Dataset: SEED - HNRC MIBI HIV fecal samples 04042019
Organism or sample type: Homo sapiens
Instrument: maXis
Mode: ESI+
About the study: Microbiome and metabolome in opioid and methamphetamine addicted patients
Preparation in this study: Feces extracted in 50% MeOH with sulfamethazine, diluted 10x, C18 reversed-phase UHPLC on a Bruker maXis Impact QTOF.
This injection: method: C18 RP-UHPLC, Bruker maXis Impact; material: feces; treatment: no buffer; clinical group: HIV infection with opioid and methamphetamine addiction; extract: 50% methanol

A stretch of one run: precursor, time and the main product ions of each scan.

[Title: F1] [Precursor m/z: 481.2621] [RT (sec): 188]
ProductMz, relative abundance
70.067, 5
84.082, 13
86.098, 15
110.074, 6
120.082, 11
121.085, 9
129.103, 17
136.076, 15
173.094, 5
173.131, 8
189.089, 7
195.115, 5
215.139, 5
217.086, 6
229.088, 7
269.130, 5
479.208, 6
481.264, 100

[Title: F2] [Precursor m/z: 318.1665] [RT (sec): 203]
ProductMz, relative abundance
120.083, 100
189.045, 93
241.106, 88

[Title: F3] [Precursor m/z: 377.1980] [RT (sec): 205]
ProductMz, relative abundance
89.062, 48
110.071, 61
120.082, 99
305.164, 56
349.184, 100
361.181, 58
374.691, 92
375.201, 47
377.200, 96

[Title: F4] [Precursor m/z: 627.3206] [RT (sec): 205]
ProductMz, relative abundance
104.055, 3
129.105, 10
136.077, 6
169.135, 15
171.118, 3
215.142, 3
217.140, 16
229.155, 4
309.159, 3
473.274, 4
492.735, 3
542.003, 3
569.322, 8
570.320, 4
624.033, 48
625.042, 7
625.341, 3
627.318, 100

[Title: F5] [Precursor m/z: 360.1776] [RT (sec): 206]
ProductMz, relative abundance
86.097, 100
99.045, 40
110.074, 28
120.083, 25
124.077, 24
199.180, 29
225.103, 23
233.072, 33
287.153, 22
303.141, 68
331.177, 24
360.177, 90

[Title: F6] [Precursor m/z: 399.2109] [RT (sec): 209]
ProductMz, relative abundance
86.101, 31
89.061, 23
110.071, 23
129.104, 47
173.088, 23
190.087, 33
305.162, 62
317.159, 24
349.186, 43
350.189, 27
351.176, 36
393.212, 46
396.709, 32
399.210, 100

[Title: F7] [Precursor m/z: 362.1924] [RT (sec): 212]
ProductMz, relative abundance
89.062, 35
144.079, 20
177.113, 29
362.190, 100

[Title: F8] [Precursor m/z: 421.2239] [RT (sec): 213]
ProductMz, relative abundance
89.061, 21
99.044, 7
110.074, 8
120.082, 7
133.086, 9
144.105, 6
217.104, 11
305.159, 14
317.160, 11
349.182, 15
361.188, 13
393.209, 21
394.215, 8
405.209, 15
418.715, 17
419.217, 9
419.718, 7
421.223, 100

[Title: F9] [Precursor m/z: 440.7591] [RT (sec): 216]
ProductMz, relative abundance
89.061, 94
101.061, 14
110.072, 15
133.089, 100
145.087, 20
177.115, 25
217.105, 13
261.131, 13
277.104, 11
305.156, 34
317.156, 12
349.186, 45
361.182, 20
362.181, 12
393.209, 60
405.209, 46
418.219, 11
437.239, 29

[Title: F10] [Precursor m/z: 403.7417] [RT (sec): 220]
ProductMz, relative abundance
89.061, 100
102.069, 19
133.088, 63
144.078, 19
168.084, 13
177.113, 38
199.099, 11
218.104, 16
255.105, 12
321.118, 12
331.180, 11

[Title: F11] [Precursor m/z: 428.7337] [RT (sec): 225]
ProductMz, relative abundance
91.056, 4
115.088, 5
117.072, 4
120.082, 12
129.071, 2
129.102, 2
132.083, 3
146.097, 3
250.160, 100
251.165, 22
268.174, 28
269.175, 4
285.197, 12
295.182, 4
366.258, 4
367.257, 2
384.267, 4
392.235, 2

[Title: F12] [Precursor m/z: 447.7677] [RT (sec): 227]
ProductMz, relative abundance
86.100, 6
89.061, 77
102.068, 6
120.082, 10
131.070, 6
133.087, 100
134.091, 11
144.078, 23
155.102, 6
159.095, 5
166.092, 21
177.115, 36
188.103, 7
214.121, 5
221.140, 13
233.076, 5
375.200, 5
435.227, 7

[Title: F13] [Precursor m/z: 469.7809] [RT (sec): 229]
ProductMz, relative abundance
73.032, 6
80.056, 7
89.062, 67
102.069, 16
133.088, 85
144.078, 22
166.090, 7
177.114, 52
221.141, 8
265.168, 7
285.162, 9
343.165, 19
344.174, 100
345.178, 29
429.095, 7
435.106, 7
447.098, 8
468.249, 12

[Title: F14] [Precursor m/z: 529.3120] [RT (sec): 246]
ProductMz, relative abundance
87.047, 23
89.061, 71
111.046, 12
133.088, 71
155.071, 16
177.113, 41
217.106, 12
221.138, 12
261.131, 15
305.159, 58
349.186, 51
393.210, 48
437.235, 100
438.243, 15
481.261, 95
523.273, 12
525.293, 67
526.291, 24

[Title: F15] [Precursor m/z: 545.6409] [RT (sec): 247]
ProductMz, relative abundance
89.061, 84
113.059, 10
133.088, 87
155.072, 11
177.115, 33
217.108, 17
261.130, 18
305.158, 28
349.186, 37
393.210, 44
437.236, 68
438.242, 12
481.263, 100
482.266, 29
483.273, 9
523.275, 10
525.289, 67
526.290, 18

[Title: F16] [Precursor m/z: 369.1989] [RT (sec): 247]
ProductMz, relative abundance
130.088, 38
144.103, 10
160.099, 4
167.074, 17
168.083, 100
169.087, 23
170.092, 3
184.079, 7
250.162, 6
348.209, 3

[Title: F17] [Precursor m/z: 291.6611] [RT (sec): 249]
ProductMz, relative abundance
72.084, 8
91.056, 21
105.072, 7
117.071, 18
118.073, 5
120.082, 19
128.065, 6
129.071, 7
131.090, 5
138.038, 100
139.043, 9
140.032, 4
146.098, 10
156.052, 6
160.116, 6
181.046, 30
250.160, 71
251.164, 17

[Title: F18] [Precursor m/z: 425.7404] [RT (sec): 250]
ProductMz, relative abundance
84.081, 8
88.042, 4
112.078, 8
129.074, 5
130.088, 11
144.104, 91
145.108, 5
146.097, 7
184.078, 100
185.084, 37
314.169, 7
321.166, 5
335.205, 10
367.238, 14
368.242, 4
423.223, 4

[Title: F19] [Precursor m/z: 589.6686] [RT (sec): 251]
ProductMz, relative abundance
89.061, 87
133.088, 100
177.114, 42
250.162, 21
305.157, 29
343.167, 41
344.173, 38
349.185, 26
393.213, 63
437.239, 59
438.240, 20
464.221, 24
481.263, 84
482.265, 20
525.289, 84
526.291, 38
569.318, 67
570.319, 21

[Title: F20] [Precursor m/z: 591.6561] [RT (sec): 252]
ProductMz, relative abundance
89.061, 75
133.088, 70
177.114, 28
261.132, 19
305.159, 31
343.166, 37
344.174, 51
345.181, 20
349.186, 31
393.211, 26
437.238, 42
464.216, 43
465.229, 20
481.262, 49
525.288, 61
569.317, 42
589.314, 57
591.654, 100

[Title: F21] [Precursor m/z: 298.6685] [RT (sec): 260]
ProductMz, relative abundance
91.056, 12
98.008, 20
105.073, 6
117.072, 22
120.083, 18
129.072, 8
138.039, 100
139.043, 6
140.034, 4
155.029, 11
156.050, 17
169.081, 15
187.091, 4
195.061, 12
213.070, 4
250.161, 83
251.163, 15
268.173, 7

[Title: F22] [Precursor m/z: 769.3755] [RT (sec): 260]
ProductMz, relative abundance
129.106, 1
136.079, 2
167.074, 2
168.083, 100
169.086, 14
187.090, 1
311.177, 2
371.212, 2
372.218, 1
399.178, 9
400.178, 2
598.287, 9
599.288, 3
725.390, 2
737.349, 1
751.359, 2
753.387, 2
769.377, 52

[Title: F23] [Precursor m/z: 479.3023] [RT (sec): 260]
ProductMz, relative abundance
112.078, 8
114.072, 5
128.953, 6
144.104, 58
145.107, 12
167.119, 100
168.124, 16
195.114, 29
250.163, 13
285.070, 68
286.076, 21
327.116, 9
330.163, 5
331.166, 6
358.154, 14
359.162, 20
415.161, 17
416.169, 6

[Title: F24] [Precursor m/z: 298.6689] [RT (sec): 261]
ProductMz, relative abundance
70.996, 4
91.056, 16
98.008, 30
105.072, 5
117.072, 20
120.083, 19
129.071, 12
138.039, 100
139.043, 7
140.034, 7
146.097, 5
155.029, 12
156.050, 13
169.080, 13
195.060, 13
250.160, 84
251.165, 17
268.169, 8

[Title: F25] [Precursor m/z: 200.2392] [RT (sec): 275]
ProductMz, relative abundance
116.145, 19
200.239, 100

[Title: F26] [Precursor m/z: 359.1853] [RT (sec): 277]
ProductMz, relative abundance
98.061, 4
112.077, 2
120.082, 2
129.072, 2
130.088, 29
131.091, 1
144.104, 14
146.098, 2
160.099, 2
167.075, 9
168.083, 100
169.087, 15
170.095, 2
184.077, 6

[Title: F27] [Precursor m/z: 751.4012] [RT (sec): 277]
ProductMz, relative abundance
144.103, 13
166.087, 7
167.074, 4
168.083, 100
169.087, 14
304.134, 4
333.161, 4
347.173, 4
374.185, 4
381.204, 79
382.207, 19
409.221, 5
548.288, 6
580.312, 35
581.314, 12
658.356, 8
733.380, 4
751.401, 55

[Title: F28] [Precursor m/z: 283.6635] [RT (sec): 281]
ProductMz, relative abundance
70.997, 4
72.082, 6
91.055, 17
98.008, 4
105.071, 8
115.057, 3
117.072, 14
120.082, 16
128.065, 4
131.086, 6
140.054, 100
141.056, 3
142.049, 5
160.113, 3
183.061, 17
184.062, 4
250.160, 37
251.167, 6

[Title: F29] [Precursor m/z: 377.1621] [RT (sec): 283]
ProductMz, relative abundance
98.008, 100
100.003, 7
107.052, 8
117.071, 7
138.039, 14
140.056, 9
155.029, 68
156.049, 13
168.082, 10
169.080, 12
187.092, 7
195.058, 8
204.046, 7
213.071, 15
266.154, 25
267.158, 6
284.146, 13
285.161, 7

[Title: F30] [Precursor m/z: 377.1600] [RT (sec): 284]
ProductMz, relative abundance
98.007, 100
107.051, 10
117.071, 9
120.081, 7
138.039, 14
143.085, 6
155.030, 52
156.046, 10
168.082, 14
169.082, 16
187.092, 13
195.059, 13
213.070, 13
266.157, 23
284.164, 12
344.261, 6
361.287, 7
363.152, 11

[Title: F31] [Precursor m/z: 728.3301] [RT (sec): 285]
ProductMz, relative abundance
98.007, 6
138.037, 6
155.028, 31
169.080, 11
187.092, 44
213.070, 39
250.162, 12
266.135, 16
284.144, 100
285.148, 19
286.141, 7
294.130, 12
300.141, 9
312.139, 40
313.145, 7
335.197, 10
417.203, 56
418.208, 10

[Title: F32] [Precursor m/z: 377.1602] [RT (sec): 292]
ProductMz, relative abundance
91.056, 5
98.008, 100
99.010, 4
100.004, 5
117.072, 9
120.082, 8
154.035, 17
155.029, 46
156.030, 4
172.044, 30
185.076, 5
203.087, 19
229.066, 28
250.161, 37
251.165, 6
268.171, 10
285.198, 5
300.140, 12

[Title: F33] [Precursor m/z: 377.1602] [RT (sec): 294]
ProductMz, relative abundance
98.007, 100
99.010, 7
100.003, 4
117.072, 8
120.083, 6
129.070, 6
146.098, 3
154.034, 14
155.030, 37
172.045, 26
173.047, 3
203.086, 13
229.067, 21
230.070, 3
250.161, 33
251.164, 5
268.171, 10
300.139, 9

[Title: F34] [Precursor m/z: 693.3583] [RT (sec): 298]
ProductMz, relative abundance
129.104, 5
146.100, 6
167.076, 8
168.082, 100
169.087, 19
186.134, 5
187.088, 6
250.154, 5
294.152, 5
522.274, 5
693.357, 12

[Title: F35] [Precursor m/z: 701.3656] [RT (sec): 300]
ProductMz, relative abundance
110.075, 4
168.083, 100
169.088, 16
530.274, 7
644.012, 7
701.362, 14

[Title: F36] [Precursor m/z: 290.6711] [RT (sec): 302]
ProductMz, relative abundance
70.996, 4
91.056, 12
105.071, 6
117.071, 13
120.082, 11
129.071, 6
131.087, 2
138.039, 3
140.054, 100
141.058, 7
142.051, 4
146.098, 2
158.098, 2
171.097, 7
197.076, 13
250.161, 45
251.164, 9
268.169, 4

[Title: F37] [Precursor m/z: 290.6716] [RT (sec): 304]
ProductMz, relative abundance
70.996, 5
91.056, 13
105.071, 5
115.057, 3
117.071, 14
120.082, 11
129.071, 7
131.086, 3
140.055, 100
141.058, 9
142.051, 5
146.098, 3
158.100, 3
171.097, 8
197.076, 11
250.161, 42
251.163, 9
268.170, 3

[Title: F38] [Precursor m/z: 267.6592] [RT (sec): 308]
ProductMz, relative abundance
101.099, 7
120.081, 8
129.070, 6
144.104, 24
146.097, 9
167.076, 12
168.083, 100
169.091, 35
170.094, 7
195.092, 7
197.108, 6

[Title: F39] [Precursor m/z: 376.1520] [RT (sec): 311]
ProductMz, relative abundance
91.054, 6
98.007, 59
117.068, 8
126.040, 58
145.104, 8
157.082, 11
170.030, 100
171.034, 10
172.025, 7
183.061, 26
199.147, 7
201.071, 27
227.050, 22
250.161, 32
268.172, 11
298.125, 8
355.263, 7
356.268, 7

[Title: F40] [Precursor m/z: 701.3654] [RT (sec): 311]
ProductMz, relative abundance
120.083, 2
144.104, 12
146.098, 2
167.074, 3
168.082, 100
169.087, 8
170.097, 2
328.184, 2
335.198, 45
336.202, 6
363.220, 1
424.242, 2
499.270, 1
534.309, 16
535.311, 3
612.350, 3
687.387, 2
701.365, 3

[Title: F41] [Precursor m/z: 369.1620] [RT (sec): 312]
ProductMz, relative abundance
91.056, 6
98.007, 59
99.011, 4
100.003, 3
117.072, 5
120.082, 3
126.041, 5
156.049, 100
157.052, 8
158.047, 7
187.092, 12
188.093, 4
213.071, 30
250.161, 28
251.161, 5
268.171, 5
284.142, 6
285.146, 3

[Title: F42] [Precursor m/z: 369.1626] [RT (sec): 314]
ProductMz, relative abundance
98.008, 100
99.010, 7
117.070, 7
120.082, 12
138.040, 12
155.030, 54
156.050, 53
168.083, 9
169.081, 14
187.091, 25
195.063, 9
213.069, 50
250.159, 38
251.165, 13
268.169, 14
284.143, 18
285.146, 10
285.197, 8

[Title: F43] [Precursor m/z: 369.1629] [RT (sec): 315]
ProductMz, relative abundance
98.008, 100
99.010, 6
100.004, 4
117.072, 7
120.083, 6
129.072, 4
138.039, 18
140.055, 4
155.029, 61
156.049, 16
169.081, 10
187.092, 15
195.061, 6
213.071, 14
250.161, 32
251.164, 6
268.172, 11
284.145, 12

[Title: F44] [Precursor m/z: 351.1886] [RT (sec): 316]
ProductMz, relative abundance
110.062, 7
112.079, 4
120.083, 2
129.073, 4
144.103, 18
156.082, 4
167.076, 17
168.083, 100
169.089, 36
170.095, 7
184.114, 2
185.088, 3
212.113, 6
223.123, 4
331.172, 3

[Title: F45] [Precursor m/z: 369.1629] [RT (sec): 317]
ProductMz, relative abundance
91.056, 4
98.007, 100
99.011, 5
100.004, 3
117.071, 8
120.083, 6
138.039, 18
140.055, 4
155.029, 54
156.049, 15
169.081, 9
187.091, 13
195.061, 7
213.072, 14
250.160, 30
251.164, 7
268.172, 8
284.144, 10

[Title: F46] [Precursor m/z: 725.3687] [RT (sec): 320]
ProductMz, relative abundance
102.057, 8
120.081, 4
140.055, 30
141.059, 6
171.097, 48
172.098, 6
197.076, 64
198.078, 7
250.160, 7
268.150, 100
269.153, 14
270.143, 5
296.145, 40
297.148, 7
311.178, 18
312.178, 4
430.234, 66
431.237, 11

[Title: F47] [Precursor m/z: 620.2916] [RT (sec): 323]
ProductMz, relative abundance
167.120, 79
168.124, 9
195.114, 33
264.119, 17
290.932, 6
292.113, 5
331.955, 10
351.961, 9
393.971, 16
395.967, 5
413.979, 11
415.975, 15
455.989, 17
475.995, 20
477.991, 37
540.007, 100
541.009, 10
558.015, 30

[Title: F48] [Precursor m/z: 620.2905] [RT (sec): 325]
ProductMz, relative abundance
167.120, 38
195.114, 15
264.118, 7
289.945, 6
331.957, 11
351.961, 7
353.959, 6
393.971, 20
395.965, 5
413.980, 12
415.974, 13
455.990, 21
457.983, 6
475.994, 21
477.992, 40
540.008, 100
541.006, 12
558.016, 36

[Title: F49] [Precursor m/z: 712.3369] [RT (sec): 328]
ProductMz, relative abundance
138.039, 5
140.055, 26
169.083, 5
171.096, 55
172.100, 5
197.077, 69
198.076, 9
250.163, 7
266.134, 17
268.151, 100
269.155, 18
288.153, 5
294.128, 8
296.143, 44
297.153, 6
311.178, 6
417.203, 33
418.207, 12

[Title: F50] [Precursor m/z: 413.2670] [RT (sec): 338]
ProductMz, relative abundance
411.251, 100
413.267, 48

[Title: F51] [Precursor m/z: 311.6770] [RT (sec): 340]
ProductMz, relative abundance
70.996, 7
91.057, 9
117.073, 8
120.083, 10
129.070, 8
140.054, 100
141.058, 5
171.098, 11
197.077, 12
198.082, 4
250.162, 57
251.163, 10
252.164, 4
268.161, 6

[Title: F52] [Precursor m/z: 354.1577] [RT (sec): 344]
ProductMz, relative abundance
70.997, 7
91.056, 7
98.007, 53
100.004, 3
117.071, 10
120.084, 3
126.039, 100
127.043, 7
128.035, 5
129.071, 3
146.097, 5
157.081, 16
183.060, 33
184.066, 3
250.161, 19
251.164, 6
254.134, 7
268.173, 4

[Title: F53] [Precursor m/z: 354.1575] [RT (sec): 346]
ProductMz, relative abundance
91.056, 5
98.008, 54
99.012, 6
100.004, 3
117.072, 12
120.082, 7
126.039, 100
127.043, 7
128.034, 9
129.070, 3
157.080, 24
158.102, 3
183.060, 46
184.063, 5
250.161, 24
251.163, 3
254.134, 10
268.172, 8

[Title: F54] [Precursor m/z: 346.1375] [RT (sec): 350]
ProductMz, relative abundance
136.923, 100
138.918, 4
154.934, 50
156.932, 4
168.082, 4
172.946, 10
190.950, 5
225.155, 5
243.163, 5
305.107, 14
323.125, 8
341.133, 6

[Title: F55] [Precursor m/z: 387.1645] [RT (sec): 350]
ProductMz, relative abundance
98.008, 3
120.928, 3
136.923, 100
154.933, 28
172.944, 21
190.954, 6
192.885, 3
197.026, 5
225.153, 2
243.162, 6
261.176, 4
305.111, 18
306.117, 4
307.114, 2
323.123, 13
341.133, 17
343.126, 3
359.145, 4

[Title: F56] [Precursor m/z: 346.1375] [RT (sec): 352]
ProductMz, relative abundance
136.923, 100
138.921, 6
154.933, 46
172.945, 20
192.880, 5
243.166, 5
305.108, 10
323.120, 8
341.132, 8

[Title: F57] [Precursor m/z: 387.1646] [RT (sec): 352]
ProductMz, relative abundance
136.923, 100
154.933, 47
158.903, 3
172.944, 15
190.957, 3
225.152, 3
243.162, 3
305.110, 15
323.119, 19
324.124, 3
341.128, 12

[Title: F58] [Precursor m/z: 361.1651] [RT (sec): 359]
ProductMz, relative abundance
70.997, 3
91.056, 3
98.007, 45
99.010, 2
117.072, 6
120.082, 4
129.072, 2
140.055, 100
141.058, 8
142.051, 4
171.097, 18
197.076, 38
198.079, 4
250.160, 22
251.164, 5
268.151, 9
285.198, 2
347.159, 3

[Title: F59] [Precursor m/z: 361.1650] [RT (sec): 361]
ProductMz, relative abundance
70.997, 3
91.056, 3
98.007, 47
99.010, 3
117.071, 6
120.082, 4
129.071, 2
138.039, 2
140.055, 100
141.058, 9
142.051, 4
171.097, 16
197.076, 33
198.079, 3
250.161, 19
251.164, 4
268.150, 8
347.159, 2

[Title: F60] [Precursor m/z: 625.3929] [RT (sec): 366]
ProductMz, relative abundance
289.944, 1
331.956, 2
393.970, 3
413.979, 2
415.973, 2
455.990, 2
475.994, 2
477.990, 5
540.006, 13
541.013, 2
558.016, 4
622.029, 100
623.032, 26
625.392, 16

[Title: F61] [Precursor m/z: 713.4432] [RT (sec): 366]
ProductMz, relative abundance
713.444, 100

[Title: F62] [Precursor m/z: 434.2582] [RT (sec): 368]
ProductMz, relative abundance
89.062, 13
119.088, 6
133.087, 22
147.085, 13
171.064, 7
173.097, 5
177.114, 5
191.109, 12
217.103, 6
261.133, 11
305.159, 10
349.186, 8
377.193, 13
393.215, 6
421.220, 17
431.249, 18
431.750, 14
434.258, 100

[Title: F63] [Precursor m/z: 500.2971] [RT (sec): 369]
ProductMz, relative abundance
89.061, 10
133.088, 7
144.079, 3
147.082, 4
177.114, 5
191.107, 2
305.159, 4
349.186, 4
393.211, 4
421.217, 2
437.236, 6
451.231, 3
481.261, 7
482.265, 3
495.256, 3
497.289, 3
497.791, 2
500.296, 100

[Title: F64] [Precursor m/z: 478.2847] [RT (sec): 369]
ProductMz, relative abundance
89.061, 11
133.087, 13
144.079, 3
147.082, 6
166.093, 3
177.115, 5
233.072, 2
261.133, 3
305.160, 5
349.187, 4
393.207, 4
407.204, 3
437.237, 7
438.238, 3
451.230, 4
475.275, 4
475.778, 5
478.282, 100

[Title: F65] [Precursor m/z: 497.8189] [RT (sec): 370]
ProductMz, relative abundance
89.061, 54
133.088, 100
144.077, 29
147.083, 58
177.114, 78
191.110, 21
233.068, 22
243.125, 25
261.133, 34
305.155, 23
349.182, 45
377.196, 21
393.212, 66
437.238, 60
451.234, 29
481.261, 74
482.268, 22
495.259, 51

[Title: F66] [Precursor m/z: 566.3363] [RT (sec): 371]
ProductMz, relative abundance
89.060, 5
133.088, 9
144.079, 2
147.081, 2
166.092, 3
177.114, 6
199.098, 2
221.138, 2
294.207, 3
349.185, 2
393.210, 2
437.238, 3
451.231, 2
481.265, 3
525.292, 5
539.284, 2
563.325, 3
566.334, 100

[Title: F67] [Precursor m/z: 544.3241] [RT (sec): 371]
ProductMz, relative abundance
89.063, 5
90.057, 7
124.084, 3
133.088, 11
144.079, 5
147.080, 3
173.101, 2
177.116, 6
184.079, 4
272.223, 8
273.226, 2
316.186, 4
349.182, 3
481.265, 4
525.286, 4
539.283, 5
541.815, 4
544.320, 100

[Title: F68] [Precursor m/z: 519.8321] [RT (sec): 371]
ProductMz, relative abundance
102.071, 37
133.089, 61
144.078, 36
147.079, 47
177.110, 29
184.073, 71
284.193, 28
316.185, 100
317.185, 31
437.231, 30
481.259, 32
517.306, 32

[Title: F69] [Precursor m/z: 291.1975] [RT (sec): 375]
ProductMz, relative abundance
81.998, 9
95.086, 11
97.993, 8
128.004, 23
217.054, 11
223.139, 35
225.156, 14
235.063, 8
241.149, 31
243.166, 14
254.213, 15
259.159, 21
264.167, 14
266.181, 93
267.186, 18
282.178, 14
284.191, 100
285.196, 22

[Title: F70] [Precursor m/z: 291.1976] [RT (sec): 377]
ProductMz, relative abundance
81.999, 11
95.087, 16
112.010, 8
128.005, 10
146.015, 12
217.051, 7
221.123, 6
223.140, 36
225.160, 8
235.064, 7
241.149, 18
259.159, 9
264.167, 9
266.181, 100
267.183, 10
282.176, 9
284.190, 87
285.195, 12

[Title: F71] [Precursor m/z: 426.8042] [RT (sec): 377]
ProductMz, relative abundance
90.057, 48
183.175, 8
223.141, 13
241.149, 24
259.161, 13
266.148, 7
266.182, 73
267.184, 15
272.225, 15
284.191, 74
285.196, 21
302.203, 45
310.171, 100
311.174, 15
328.180, 83
329.184, 12
346.194, 10
399.217, 13

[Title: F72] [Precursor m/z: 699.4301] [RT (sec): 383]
ProductMz, relative abundance
263.200, 2
699.427, 100

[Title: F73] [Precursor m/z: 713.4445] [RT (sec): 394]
ProductMz, relative abundance
713.444, 100

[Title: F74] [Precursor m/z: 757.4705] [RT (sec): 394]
ProductMz, relative abundance
757.471, 100
